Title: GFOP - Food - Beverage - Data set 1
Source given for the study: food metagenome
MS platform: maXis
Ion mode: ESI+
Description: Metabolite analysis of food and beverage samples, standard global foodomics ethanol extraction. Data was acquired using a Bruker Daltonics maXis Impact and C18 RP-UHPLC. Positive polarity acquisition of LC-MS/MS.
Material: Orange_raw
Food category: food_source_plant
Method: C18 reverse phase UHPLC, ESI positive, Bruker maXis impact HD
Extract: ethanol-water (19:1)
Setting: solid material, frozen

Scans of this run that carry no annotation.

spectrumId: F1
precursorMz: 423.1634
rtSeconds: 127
peak_list:
  177.055: 115
  423.163: 999

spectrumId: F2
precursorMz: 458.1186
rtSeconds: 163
peak_list:
  85.030: 94
  109.029: 209
  127.039: 855
  145.049: 147
  185.041: 186
  187.059: 96
  213.041: 109
  231.050: 124
  265.061: 195
  273.093: 128
  307.071: 204
  349.079: 144
  355.137: 467
  357.116: 190
  375.127: 247
  399.127: 151
  417.137: 999
  418.142: 122

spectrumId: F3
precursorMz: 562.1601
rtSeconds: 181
peak_list:
  127.040: 53
  133.065: 203
  161.060: 999
  162.065: 125
  177.057: 27
  193.086: 689
  194.092: 88
  405.142: 29

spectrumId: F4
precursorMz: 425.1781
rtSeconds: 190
peak_list:
  127.038: 80
  147.045: 277
  148.050: 55
  150.078: 154
  177.056: 66
  303.051: 148
  377.018: 71
  395.030: 81
  425.179: 999

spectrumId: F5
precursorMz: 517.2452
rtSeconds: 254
peak_list:
  95.014: 116
  161.060: 999
  162.063: 100
  175.075: 136
  187.076: 142
  205.050: 384
  215.107: 129
  243.102: 136
  279.138: 108
  321.185: 116
  349.181: 146
  367.191: 116
  369.207: 131
  391.190: 122
  395.183: 107
  411.217: 130
  469.222: 253
  515.226: 144

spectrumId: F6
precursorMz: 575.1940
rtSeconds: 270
peak_list:
  117.035: 66
  145.029: 305
  177.056: 999
  178.059: 93
  202.106: 40
  369.150: 73
  469.208: 48
  489.188: 59
  531.205: 279
  532.205: 33
  575.193: 325

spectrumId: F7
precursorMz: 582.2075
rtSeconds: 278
peak_list:
  109.029: 55
  127.039: 181
  145.049: 55
  185.044: 63
  213.039: 49
  231.049: 48
  273.074: 48
  375.093: 40
  379.173: 78
  397.184: 46
  415.083: 47
  431.159: 39
  479.228: 208
  481.204: 106
  499.215: 196
  523.216: 109
  541.224: 999
  542.228: 137

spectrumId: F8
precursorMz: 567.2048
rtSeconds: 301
peak_list:
  185.044: 155
  245.065: 56
  289.051: 55
  327.109: 215
  329.084: 185
  347.095: 66
  371.096: 164
  389.107: 662
  390.108: 118
  415.089: 65
  433.096: 978
  434.102: 210
  461.213: 105
  481.206: 82
  523.217: 418
  524.225: 148
  567.207: 999

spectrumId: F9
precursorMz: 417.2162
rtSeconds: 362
peak_list:
  290.134: 239
  343.085: 77
  346.070: 103
  346.675: 96
  347.183: 136
  360.679: 76
  361.089: 143
  371.082: 64
  374.713: 60
  386.094: 58
  389.087: 999
  390.086: 129
  394.707: 142
  395.208: 83
  403.219: 144
  403.721: 144
  404.113: 171
  417.218: 962

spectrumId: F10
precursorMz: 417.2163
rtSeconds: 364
peak_list:
  290.136: 103
  298.151: 48
  304.141: 47
  318.165: 68
  332.165: 60
  346.675: 207
  347.180: 104
  360.672: 65
  361.093: 53
  374.715: 81
  375.202: 59
  388.708: 110
  389.086: 279
  390.091: 67
  394.699: 47
  403.218: 130
  404.114: 63
  417.218: 999

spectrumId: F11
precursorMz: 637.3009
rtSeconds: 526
peak_list:
  147.115: 46
  239.047: 35
  337.025: 175
  393.087: 373
  394.093: 64
  469.117: 109
  525.179: 397
  526.185: 80
  581.241: 999
  582.245: 363
  583.243: 60
  637.308: 417

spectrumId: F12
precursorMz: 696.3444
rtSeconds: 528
peak_list:
  393.091: 71
  525.183: 60
  573.494: 62
  581.241: 399
  582.245: 127
  637.306: 277
  638.305: 115
  659.287: 999
  660.291: 120
  677.300: 37

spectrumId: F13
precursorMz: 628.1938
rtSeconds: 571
peak_list:
  167.056: 74
  223.064: 620
  224.066: 108
  225.045: 250
  281.053: 152
  285.010: 374
  286.012: 94
  297.083: 81
  299.062: 537
  300.063: 125
  355.071: 999
  356.072: 298
  357.067: 260
  359.029: 288
  360.030: 83
  371.101: 248
  373.084: 77
  429.089: 129

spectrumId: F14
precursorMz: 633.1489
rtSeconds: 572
peak_list:
  167.054: 45
  223.063: 81
  224.069: 49
  225.064: 92
  285.007: 89
  287.006: 44
  299.060: 74
  301.060: 71
  355.072: 99
  356.065: 52
  357.072: 76
  358.066: 89
  361.027: 54
  633.150: 999

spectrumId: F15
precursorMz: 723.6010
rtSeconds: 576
peak_list:
  95.086: 9
  149.000: 22
  183.038: 14
  261.234: 8
  284.815: 9
  335.265: 15
  575.503: 10
  595.472: 42
  596.477: 10
  597.481: 18
  599.503: 86
  600.513: 16
  601.518: 12
  721.481: 34
  723.601: 999

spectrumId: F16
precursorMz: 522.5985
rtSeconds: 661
peak_list:
  190.899: 33
  522.598: 999

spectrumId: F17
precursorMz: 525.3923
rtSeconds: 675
peak_list:
  190.902: 98
  522.599: 999
  523.302: 42
  523.601: 399

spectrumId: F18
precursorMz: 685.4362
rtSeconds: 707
peak_list:
  685.436: 999

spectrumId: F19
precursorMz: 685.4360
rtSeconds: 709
peak_list:
  685.309: 6
  685.436: 999

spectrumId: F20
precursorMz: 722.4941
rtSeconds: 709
peak_list:
  148.997: 90
  439.206: 21
  495.267: 79
  496.275: 33
  497.269: 14
  551.328: 118
  552.329: 40
  573.484: 24
  595.469: 23
  597.485: 26
  607.394: 101
  608.392: 48
  609.400: 24
  663.454: 76
  664.453: 33
  685.436: 999
  686.437: 270
  687.439: 14

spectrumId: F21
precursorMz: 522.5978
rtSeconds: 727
peak_list:
  237.983: 45
  522.597: 999

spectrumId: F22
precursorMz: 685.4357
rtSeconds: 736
peak_list:
  685.436: 999
